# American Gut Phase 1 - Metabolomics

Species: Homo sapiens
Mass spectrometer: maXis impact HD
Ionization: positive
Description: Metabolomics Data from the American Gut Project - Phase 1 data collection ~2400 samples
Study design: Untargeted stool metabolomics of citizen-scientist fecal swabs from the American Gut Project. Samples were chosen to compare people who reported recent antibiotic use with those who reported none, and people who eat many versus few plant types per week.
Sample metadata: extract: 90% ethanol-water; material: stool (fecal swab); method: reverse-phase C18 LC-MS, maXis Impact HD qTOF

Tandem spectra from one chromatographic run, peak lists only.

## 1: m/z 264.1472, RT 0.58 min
picco 86.0975: 12 / picco 98.0953: 2 / picco 114.0570: 4 / picco 122.0705: 5 / picco 128.1064: 3 / picco 131.0592: 6 / picco 132.0617: 2 / picco 132.1036: 26 / picco 133.1035: 5 / picco 140.1066: 3 / picco 182.1179: 18 / picco 183.1233: 2 / picco 186.1115: 5 / picco 198.1165: 2 / picco 200.1289: 53 / picco 201.1318: 10 / picco 218.1384: 17 / picco 219.1437: 4 / picco 228.1239: 33 / picco 229.1277: 4 / picco 246.1339: 100 / picco 247.1328: 11 / picco 264.1432: 21.

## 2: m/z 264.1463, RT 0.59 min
picco 80.0502: 3 / picco 86.0973: 12 / picco 114.0518: 3 / picco 122.0706: 4 / picco 131.0567: 8 / picco 132.1016: 26 / picco 133.1066: 5 / picco 140.1110: 3 / picco 144.0661: 5 / picco 168.1310: 3 / picco 182.1168: 22 / picco 183.1204: 3 / picco 186.1116: 3 / picco 200.1282: 71 / picco 201.1301: 10 / picco 210.1081: 2 / picco 218.1384: 16 / picco 228.1219: 37 / picco 229.1266: 6 / picco 246.1329: 100 / picco 247.1391: 15 / picco 264.1444: 37.

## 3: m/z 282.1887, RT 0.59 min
picco 86.0795: 3 / picco 86.0969: 20 / picco 112.1123: 2 / picco 132.1016: 100 / picco 133.1086: 7 / picco 135.0297: 3 / picco 138.0739: 2 / picco 148.0771: 2 / picco 150.0766: 8 / picco 152.0570: 65 / picco 177.1118: 2 / picco 199.2482: 3 / picco 219.0806: 2 / picco 236.0533: 2 / picco 239.0950: 2 / picco 265.0865: 3 / picco 265.1525: 3.

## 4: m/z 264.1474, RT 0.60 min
picco 86.0957: 7 / picco 122.0723: 3 / picco 128.1070: 3 / picco 131.0576: 9 / picco 132.0660: 2 / picco 132.1030: 10 / picco 144.0650: 2 / picco 144.1022: 4 / picco 164.1095: 6 / picco 182.1160: 18 / picco 200.1280: 65 / picco 201.1297: 5 / picco 210.1115: 3 / picco 218.1404: 15 / picco 219.1406: 2 / picco 228.1256: 35 / picco 229.1235: 8 / picco 246.1335: 100 / picco 247.1367: 20 / picco 264.1447: 24.

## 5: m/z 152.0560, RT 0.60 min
picco 84.0801: 3 / picco 89.0614: 15 / picco 90.0632: 3 / picco 97.0065: 5 / picco 128.0198: 5 / picco 129.0222: 6 / picco 135.0295: 25 / picco 152.0558: 100.

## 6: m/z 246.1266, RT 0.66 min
picco 84.0800: 36 / picco 86.0975: 26 / picco 87.1007: 19 / picco 111.0384: 9 / picco 124.0865: 19 / picco 124.9927: 18 / picco 126.0582: 19 / picco 127.0616: 12 / picco 130.0894: 14 / picco 131.0546: 23 / picco 132.0694: 18 / picco 138.0957: 13 / picco 144.0694: 15 / picco 154.9802: 11 / picco 164.0116: 12 / picco 182.1158: 20 / picco 183.1201: 12 / picco 184.1158: 11 / picco 185.1033: 9 / picco 185.1267: 12 / picco 194.0444: 16 / picco 200.0159: 15 / picco 200.1301: 100 / picco 201.9636: 12 / picco 202.1015: 25 / picco 204.1217: 18 / picco 204.9986: 16 / picco 210.1111: 15 / picco 218.1422: 30 / picco 227.0910: 11 / picco 227.1094: 17 / picco 227.1355: 13 / picco 228.0390: 18 / picco 228.0865: 23 / picco 228.1224: 37 / picco 228.2661: 14.

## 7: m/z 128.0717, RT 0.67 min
picco 82.0270: 74 / picco 84.0462: 69 / picco 109.0378: 100 / picco 110.0219: 82 / picco 113.0186: 77 / picco 125.0265: 87.

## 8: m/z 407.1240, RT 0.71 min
picco 132.9851: 8 / picco 152.9853: 14 / picco 153.0374: 11 / picco 159.0273: 9 / picco 170.9964: 56 / picco 172.9952: 22 / picco 180.0768: 8 / picco 181.0708: 8 / picco 189.0079: 42 / picco 191.0034: 16 / picco 191.0276: 9 / picco 195.0036: 8 / picco 207.0203: 46 / picco 213.0912: 7 / picco 250.0158: 7 / picco 253.0366: 8 / picco 271.0500: 16 / picco 273.0424: 22 / picco 273.0854: 10 / picco 275.0718: 8 / picco 276.0799: 8 / picco 283.2659: 8 / picco 289.0602: 100 / picco 290.0656: 14 / picco 290.9847: 11 / picco 291.0492: 9 / picco 291.0820: 10 / picco 292.1410: 9 / picco 305.0650: 10 / picco 326.2286: 9 / picco 331.0382: 8 / picco 334.0931: 7 / picco 359.1613: 8 / picco 365.2017: 8 / picco 388.1768: 7 / picco 390.2087: 7.

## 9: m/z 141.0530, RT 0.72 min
picco 97.9694: 17 / picco 113.9444: 4 / picco 113.9643: 4 / picco 122.0204: 5 / picco 126.0887: 5 / picco 126.9690: 7 / picco 141.0523: 100.

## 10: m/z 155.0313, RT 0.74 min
picco 85.0390: 25 / picco 94.9936: 29 / picco 99.0670: 22 / picco 99.0932: 57 / picco 103.9963: 31 / picco 109.9594: 18 / picco 111.0571: 17 / picco 112.0378: 20 / picco 119.0669: 17 / picco 127.0860: 45 / picco 128.0197: 21 / picco 128.0964: 29 / picco 137.0381: 19 / picco 142.9657: 18 / picco 152.9443: 16 / picco 155.0330: 100.

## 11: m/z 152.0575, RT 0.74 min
picco 89.0588: 5 / picco 110.0346: 2 / picco 117.0902: 4 / picco 132.9983: 4 / picco 134.0889: 3 / picco 135.0288: 16 / picco 142.9777: 5 / picco 145.0185: 2 / picco 152.0568: 100.

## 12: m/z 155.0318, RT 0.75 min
picco 82.0686: 15 / picco 103.9923: 14 / picco 106.0273: 34 / picco 126.9886: 30 / picco 127.0387: 18 / picco 127.0863: 20 / picco 128.0894: 18 / picco 137.1059: 30 / picco 138.1042: 20 / picco 153.0395: 15 / picco 155.0299: 100.
